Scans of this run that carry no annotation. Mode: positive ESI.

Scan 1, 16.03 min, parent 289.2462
m/z 69.070 intensidad 24
m/z 79.055 intensidad 16
m/z 81.070 intensidad 77
m/z 93.070 intensidad 43
m/z 95.086 intensidad 46
m/z 105.071 intensidad 12
m/z 107.086 intensidad 55
m/z 109.102 intensidad 32
m/z 119.086 intensidad 11
m/z 121.101 intensidad 100
m/z 123.118 intensidad 12
m/z 135.118 intensidad 21
m/z 149.132 intensidad 49
m/z 163.147 intensidad 35

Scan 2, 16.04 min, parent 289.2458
m/z 69.070 intensidad 23
m/z 79.054 intensidad 13
m/z 81.070 intensidad 90
m/z 93.070 intensidad 48
m/z 95.085 intensidad 44
m/z 107.086 intensidad 46
m/z 109.102 intensidad 36
m/z 121.101 intensidad 100
m/z 123.116 intensidad 18
m/z 135.116 intensidad 36
m/z 147.115 intensidad 12
m/z 149.132 intensidad 48
m/z 163.149 intensidad 37
m/z 177.165 intensidad 12

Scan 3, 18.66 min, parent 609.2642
m/z 247.131 intensidad 5
m/z 273.160 intensidad 6
m/z 609.267 intensidad 100

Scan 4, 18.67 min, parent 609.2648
m/z 179.144 intensidad 6
m/z 494.337 intensidad 5
m/z 576.532 intensidad 5
m/z 609.274 intensidad 100

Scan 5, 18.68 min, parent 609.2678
m/z 412.381 intensidad 5
m/z 484.731 intensidad 5
m/z 609.275 intensidad 100

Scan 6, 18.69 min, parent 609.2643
m/z 247.131 intensidad 100

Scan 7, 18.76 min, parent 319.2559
m/z 69.071 intensidad 16
m/z 79.055 intensidad 17
m/z 81.070 intensidad 53
m/z 93.067 intensidad 30
m/z 95.086 intensidad 28
m/z 105.072 intensidad 15
m/z 107.085 intensidad 36
m/z 109.102 intensidad 13
m/z 119.085 intensidad 10
m/z 121.101 intensidad 100
m/z 135.117 intensidad 11
m/z 149.131 intensidad 57
m/z 161.130 intensidad 12
m/z 163.148 intensidad 17

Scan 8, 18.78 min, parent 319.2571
m/z 69.069 intensidad 25
m/z 81.070 intensidad 32
m/z 83.085 intensidad 10
m/z 93.069 intensidad 35
m/z 95.085 intensidad 34
m/z 105.069 intensidad 13
m/z 107.086 intensidad 28
m/z 109.100 intensidad 27
m/z 121.101 intensidad 100
m/z 123.115 intensidad 19
m/z 135.117 intensidad 18
m/z 149.135 intensidad 36
m/z 161.134 intensidad 11
m/z 163.148 intensidad 31

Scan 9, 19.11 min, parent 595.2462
m/z 109.075 intensidad 100
m/z 173.133 intensidad 94

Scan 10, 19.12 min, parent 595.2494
m/z 121.118 intensidad 80
m/z 187.172 intensidad 88
m/z 218.173 intensidad 80
m/z 273.231 intensidad 100
m/z 287.227 intensidad 88
m/z 373.270 intensidad 72
m/z 446.351 intensidad 67
m/z 535.245 intensidad 71
m/z 577.398 intensidad 87

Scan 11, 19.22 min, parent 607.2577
m/z 149.136 intensidad 3
m/z 277.265 intensidad 2
m/z 281.144 intensidad 2
m/z 295.220 intensidad 4
m/z 305.263 intensidad 3
m/z 306.299 intensidad 3
m/z 478.283 intensidad 3
m/z 547.229 intensidad 5
m/z 607.256 intensidad 100

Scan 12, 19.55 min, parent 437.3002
m/z 81.068 intensidad 12
m/z 93.072 intensidad 10
m/z 95.082 intensidad 13
m/z 109.104 intensidad 13
m/z 135.118 intensidad 12
m/z 147.045 intensidad 100
m/z 148.042 intensidad 13
m/z 149.130 intensidad 31
m/z 163.147 intensidad 26
m/z 165.054 intensidad 54
m/z 189.160 intensidad 15
m/z 217.187 intensidad 10
m/z 218.220 intensidad 9
m/z 273.270 intensidad 13

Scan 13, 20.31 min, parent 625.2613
m/z 228.207 intensidad 6
m/z 299.004 intensidad 7
m/z 413.218 intensidad 6
m/z 424.034 intensidad 6
m/z 538.254 intensidad 11
m/z 539.278 intensidad 7
m/z 565.233 intensidad 6
m/z 566.344 intensidad 8
m/z 608.255 intensidad 7
m/z 625.261 intensidad 100

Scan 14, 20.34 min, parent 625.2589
m/z 96.089 intensidad 4
m/z 269.236 intensidad 5
m/z 361.126 intensidad 4
m/z 538.276 intensidad 4
m/z 565.241 intensidad 5
m/z 567.242 intensidad 3
m/z 607.295 intensidad 4
m/z 608.329 intensidad 4
m/z 625.266 intensidad 100

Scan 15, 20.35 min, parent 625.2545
m/z 137.157 intensidad 40
m/z 466.841 intensidad 47
m/z 538.249 intensidad 77
m/z 538.305 intensidad 100
m/z 565.255 intensidad 61
m/z 607.214 intensidad 39
m/z 607.284 intensidad 42
m/z 608.268 intensidad 43
m/z 609.260 intensidad 46

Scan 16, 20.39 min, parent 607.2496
m/z 147.114 intensidad 73
m/z 303.218 intensidad 100

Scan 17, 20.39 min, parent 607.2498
m/z 191.152 intensidad 3
m/z 202.120 intensidad 4
m/z 547.250 intensidad 6
m/z 607.254 intensidad 100

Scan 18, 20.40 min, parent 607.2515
m/z 313.298 intensidad 4
m/z 547.214 intensidad 4
m/z 574.273 intensidad 4
m/z 607.256 intensidad 100

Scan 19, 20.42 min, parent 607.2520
m/z 128.112 intensidad 3
m/z 547.232 intensidad 5
m/z 607.255 intensidad 100

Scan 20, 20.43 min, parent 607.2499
m/z 192.061 intensidad 77
m/z 547.260 intensidad 100
m/z 548.248 intensidad 60

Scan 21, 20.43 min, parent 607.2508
m/z 139.143 intensidad 6
m/z 159.112 intensidad 4
m/z 173.071 intensidad 5
m/z 547.234 intensidad 9
m/z 607.254 intensidad 100

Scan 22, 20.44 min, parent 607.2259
m/z 181.161 intensidad 51
m/z 245.126 intensidad 57
m/z 313.158 intensidad 50
m/z 547.226 intensidad 100
m/z 591.417 intensidad 56

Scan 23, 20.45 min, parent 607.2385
m/z 139.153 intensidad 51
m/z 185.172 intensidad 44
m/z 217.153 intensidad 54
m/z 547.256 intensidad 100
m/z 548.308 intensidad 45

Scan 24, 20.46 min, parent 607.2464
m/z 83.083 intensidad 10
m/z 140.150 intensidad 5
m/z 187.149 intensidad 5
m/z 189.127 intensidad 7
m/z 379.355 intensidad 5
m/z 409.344 intensidad 4
m/z 547.230 intensidad 8
m/z 591.510 intensidad 4
m/z 595.251 intensidad 7
m/z 607.254 intensidad 100

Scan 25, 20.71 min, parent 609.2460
m/z 105.081 intensidad 8
m/z 274.221 intensidad 7
m/z 321.229 intensidad 8
m/z 402.060 intensidad 7
m/z 458.161 intensidad 8
m/z 515.242 intensidad 12
m/z 531.228 intensidad 16
m/z 532.238 intensidad 10
m/z 550.240 intensidad 9
m/z 559.236 intensidad 20
m/z 591.263 intensidad 100
m/z 592.265 intensidad 56
m/z 593.261 intensidad 10
m/z 607.267 intensidad 8

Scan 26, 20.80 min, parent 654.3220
m/z 525.161 intensidad 8
m/z 581.245 intensidad 26
m/z 582.253 intensidad 13
m/z 637.303 intensidad 100
m/z 637.510 intensidad 5
m/z 638.316 intensidad 38
m/z 638.441 intensidad 8
m/z 639.289 intensidad 11

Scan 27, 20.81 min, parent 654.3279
m/z 287.241 intensidad 4
m/z 525.161 intensidad 4
m/z 581.238 intensidad 22
m/z 582.227 intensidad 8
m/z 637.308 intensidad 100
m/z 637.509 intensidad 5
m/z 638.314 intensidad 39
m/z 639.312 intensidad 9

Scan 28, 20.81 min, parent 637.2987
m/z 211.135 intensidad 3
m/z 303.213 intensidad 4
m/z 393.078 intensidad 7
m/z 525.182 intensidad 9
m/z 525.279 intensidad 5
m/z 526.173 intensidad 5
m/z 580.176 intensidad 3
m/z 581.236 intensidad 90
m/z 581.439 intensidad 5
m/z 582.243 intensidad 30
m/z 583.246 intensidad 8
m/z 583.487 intensidad 3
m/z 637.300 intensidad 100

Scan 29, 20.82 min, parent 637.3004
m/z 148.128 intensidad 2
m/z 275.258 intensidad 2
m/z 337.023 intensidad 4
m/z 393.083 intensidad 5
m/z 393.139 intensidad 3
m/z 508.286 intensidad 2
m/z 525.175 intensidad 8
m/z 526.172 intensidad 3
m/z 581.239 intensidad 76
m/z 582.240 intensidad 22
m/z 583.256 intensidad 4
m/z 637.302 intensidad 100

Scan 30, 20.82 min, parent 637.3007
m/z 337.028 intensidad 2
m/z 393.087 intensidad 6
m/z 393.155 intensidad 3
m/z 469.106 intensidad 2
m/z 511.227 intensidad 2
m/z 525.184 intensidad 11
m/z 525.272 intensidad 4
m/z 526.175 intensidad 4
m/z 526.253 intensidad 3
m/z 581.240 intensidad 88
m/z 582.245 intensidad 26
m/z 583.194 intensidad 4
m/z 583.253 intensidad 3
m/z 637.301 intensidad 100

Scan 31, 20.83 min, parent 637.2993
m/z 337.021 intensidad 2
m/z 393.080 intensidad 4
m/z 525.188 intensidad 8
m/z 525.324 intensidad 2
m/z 526.220 intensidad 3
m/z 581.242 intensidad 82
m/z 581.477 intensidad 4
m/z 582.239 intensidad 29
m/z 583.243 intensidad 4
m/z 583.324 intensidad 3
m/z 584.238 intensidad 2
m/z 596.334 intensidad 2
m/z 621.385 intensidad 2
m/z 637.305 intensidad 100

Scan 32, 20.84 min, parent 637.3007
m/z 147.120 intensidad 2
m/z 295.103 intensidad 2
m/z 337.045 intensidad 2
m/z 393.080 intensidad 5
m/z 393.134 intensidad 2
m/z 525.176 intensidad 7
m/z 526.174 intensidad 2
m/z 573.539 intensidad 2
m/z 581.244 intensidad 84
m/z 582.246 intensidad 22
m/z 583.241 intensidad 5
m/z 622.260 intensidad 2
m/z 637.306 intensidad 100

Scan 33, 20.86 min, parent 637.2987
m/z 149.146 intensidad 2
m/z 297.231 intensidad 2
m/z 311.022 intensidad 2
m/z 337.026 intensidad 2
m/z 393.095 intensidad 3
m/z 449.166 intensidad 2
m/z 525.178 intensidad 7
m/z 525.244 intensidad 3
m/z 581.243 intensidad 81
m/z 582.245 intensidad 27
m/z 583.249 intensidad 4
m/z 637.306 intensidad 100

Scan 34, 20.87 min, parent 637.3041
m/z 337.023 intensidad 3
m/z 393.083 intensidad 5
m/z 525.174 intensidad 9
m/z 526.190 intensidad 3
m/z 581.246 intensidad 65
m/z 581.445 intensidad 2
m/z 581.523 intensidad 3
m/z 582.245 intensidad 23
m/z 583.263 intensidad 4
m/z 584.273 intensidad 2
m/z 637.304 intensidad 100

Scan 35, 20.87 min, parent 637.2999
m/z 83.048 intensidad 3
m/z 161.135 intensidad 2
m/z 189.179 intensidad 2
m/z 301.171 intensidad 2
m/z 393.093 intensidad 8
m/z 449.215 intensidad 2
m/z 525.173 intensidad 11
m/z 525.271 intensidad 2
m/z 581.244 intensidad 80
m/z 582.247 intensidad 31
m/z 583.237 intensidad 5
m/z 583.350 intensidad 2
m/z 619.051 intensidad 2
m/z 637.302 intensidad 100

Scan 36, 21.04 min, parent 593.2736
m/z 189.178 intensidad 4
m/z 526.214 intensidad 5
m/z 591.261 intensidad 22
m/z 593.276 intensidad 100

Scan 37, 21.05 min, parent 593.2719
m/z 200.144 intensidad 3
m/z 359.154 intensidad 2
m/z 533.296 intensidad 3
m/z 591.266 intensidad 12
m/z 593.274 intensidad 100

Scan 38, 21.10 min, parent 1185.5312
m/z 593.277 intensidad 100
m/z 593.463 intensidad 3
m/z 594.282 intensidad 46
m/z 595.290 intensidad 12
m/z 618.331 intensidad 3

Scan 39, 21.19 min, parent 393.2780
m/z 272.964 intensidad 6
m/z 359.332 intensidad 6
m/z 376.260 intensidad 100
m/z 377.271 intensidad 29
m/z 378.406 intensidad 5

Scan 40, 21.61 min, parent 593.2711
m/z 593.277 intensidad 100

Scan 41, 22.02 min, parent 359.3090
m/z 69.070 intensidad 15
m/z 71.085 intensidad 100
m/z 81.069 intensidad 40
m/z 83.084 intensidad 14
m/z 85.101 intensidad 71
m/z 86.102 intensidad 12
m/z 95.086 intensidad 70
m/z 97.101 intensidad 32
m/z 99.119 intensidad 12
m/z 109.102 intensidad 45
m/z 111.116 intensidad 14
m/z 123.115 intensidad 24
m/z 267.269 intensidad 25
m/z 341.299 intensidad 18

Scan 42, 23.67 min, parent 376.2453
m/z 209.130 intensidad 73
m/z 210.110 intensidad 53
m/z 292.203 intensidad 73
m/z 293.176 intensidad 51
m/z 302.191 intensidad 100

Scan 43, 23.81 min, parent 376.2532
m/z 209.140 intensidad 28
m/z 275.151 intensidad 25
m/z 292.203 intensidad 46
m/z 293.192 intensidad 100
m/z 302.186 intensidad 58
m/z 358.225 intensidad 23

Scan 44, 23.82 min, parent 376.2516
m/z 209.134 intensidad 30
m/z 292.203 intensidad 23
m/z 293.188 intensidad 45
m/z 302.182 intensidad 100
m/z 358.235 intensidad 21

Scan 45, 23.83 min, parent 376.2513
m/z 209.123 intensidad 40
m/z 210.129 intensidad 34
m/z 274.184 intensidad 35
m/z 292.192 intensidad 49
m/z 293.194 intensidad 43
m/z 302.179 intensidad 100

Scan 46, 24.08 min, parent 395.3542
m/z 95.084 intensidad 6
m/z 97.098 intensidad 5
m/z 121.112 intensidad 5
m/z 133.106 intensidad 8
m/z 145.101 intensidad 5
m/z 147.112 intensidad 5
m/z 159.116 intensidad 8
m/z 161.135 intensidad 5
m/z 302.186 intensidad 5
m/z 376.263 intensidad 97
m/z 377.261 intensidad 100
m/z 377.429 intensidad 7
m/z 378.260 intensidad 18

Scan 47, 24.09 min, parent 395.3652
m/z 81.070 intensidad 6
m/z 123.116 intensidad 5
m/z 128.054 intensidad 4
m/z 133.107 intensidad 7
m/z 147.117 intensidad 5
m/z 151.183 intensidad 4
m/z 159.117 intensidad 4
m/z 225.225 intensidad 4
m/z 302.193 intensidad 4
m/z 359.232 intensidad 4
m/z 376.263 intensidad 100
m/z 377.262 intensidad 70
m/z 378.269 intensidad 12
m/z 395.365 intensidad 8

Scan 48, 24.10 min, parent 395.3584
m/z 81.069 intensidad 6
m/z 131.084 intensidad 6
m/z 145.101 intensidad 6
m/z 161.135 intensidad 4
m/z 292.178 intensidad 6
m/z 293.187 intensidad 8
m/z 376.259 intensidad 100
m/z 377.261 intensidad 76
m/z 378.267 intensidad 9
m/z 395.358 intensidad 4

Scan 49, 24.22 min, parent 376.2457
m/z 275.167 intensidad 48
m/z 292.201 intensidad 100
m/z 292.267 intensidad 32
m/z 293.194 intensidad 61
m/z 302.185 intensidad 81
m/z 302.235 intensidad 39

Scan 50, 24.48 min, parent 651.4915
m/z 216.067 intensidad 14
m/z 271.144 intensidad 8
m/z 318.201 intensidad 6
m/z 323.284 intensidad 6
m/z 361.236 intensidad 6
m/z 649.484 intensidad 6
m/z 651.497 intensidad 100

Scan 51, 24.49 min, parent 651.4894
m/z 147.107 intensidad 6
m/z 233.208 intensidad 5
m/z 399.268 intensidad 4
m/z 651.495 intensidad 100

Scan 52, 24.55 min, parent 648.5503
m/z 135.131 intensidad 6
m/z 147.129 intensidad 6
m/z 235.198 intensidad 6
m/z 237.219 intensidad 15
m/z 265.211 intensidad 22
m/z 275.243 intensidad 6
m/z 277.266 intensidad 8
m/z 279.230 intensidad 7
m/z 287.251 intensidad 14
m/z 305.246 intensidad 23
m/z 323.257 intensidad 100
m/z 324.262 intensidad 34
m/z 398.226 intensidad 7
m/z 399.253 intensidad 6

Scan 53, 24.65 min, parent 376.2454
m/z 209.124 intensidad 31
m/z 219.111 intensidad 31
m/z 292.203 intensidad 42
m/z 293.193 intensidad 91
m/z 302.186 intensidad 100
m/z 304.279 intensidad 26

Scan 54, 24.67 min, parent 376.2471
m/z 209.124 intensidad 26
m/z 292.208 intensidad 31
m/z 293.201 intensidad 46
m/z 302.186 intensidad 100

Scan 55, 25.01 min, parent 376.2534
m/z 151.143 intensidad 31
m/z 209.124 intensidad 45
m/z 292.208 intensidad 75
m/z 293.190 intensidad 85
m/z 293.266 intensidad 45
m/z 302.194 intensidad 100

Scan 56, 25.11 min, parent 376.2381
m/z 109.054 intensidad 38
m/z 209.132 intensidad 80
m/z 292.211 intensidad 71
m/z 293.197 intensidad 47
m/z 302.186 intensidad 100

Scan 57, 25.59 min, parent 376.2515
m/z 209.128 intensidad 33
m/z 292.207 intensidad 53
m/z 293.192 intensidad 46
m/z 302.183 intensidad 100
m/z 366.652 intensidad 30

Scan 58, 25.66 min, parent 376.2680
m/z 209.129 intensidad 42
m/z 210.116 intensidad 35
m/z 292.197 intensidad 86
m/z 292.270 intensidad 36
m/z 293.203 intensidad 47
m/z 302.200 intensidad 100
m/z 302.245 intensidad 44
m/z 358.293 intensidad 45

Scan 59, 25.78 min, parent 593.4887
m/z 109.100 intensidad 28
m/z 135.118 intensidad 16
m/z 149.132 intensidad 44
m/z 159.119 intensidad 17
m/z 161.130 intensidad 26
m/z 163.147 intensidad 62
m/z 189.164 intensidad 22
m/z 269.226 intensidad 25
m/z 273.272 intensidad 19
m/z 275.238 intensidad 28
m/z 287.238 intensidad 100
m/z 303.235 intensidad 59
m/z 304.232 intensidad 17
m/z 593.492 intensidad 67

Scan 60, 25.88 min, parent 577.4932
m/z 81.067 intensidad 33
m/z 95.086 intensidad 40
m/z 109.103 intensidad 44
m/z 121.100 intensidad 20
m/z 123.118 intensidad 29
m/z 143.107 intensidad 21
m/z 149.133 intensidad 61
m/z 159.118 intensidad 78
m/z 163.147 intensidad 45
m/z 187.148 intensidad 30
m/z 271.241 intensidad 39
m/z 275.278 intensidad 24
m/z 285.223 intensidad 24
m/z 577.495 intensidad 100

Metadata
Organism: Eremophila conferta
Instrument: micrOTOF-Q II
Preparation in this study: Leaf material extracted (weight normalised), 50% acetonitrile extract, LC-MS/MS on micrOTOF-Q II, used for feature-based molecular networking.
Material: leaf extract
Setting: eremean
Phylogenetic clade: h10
Title: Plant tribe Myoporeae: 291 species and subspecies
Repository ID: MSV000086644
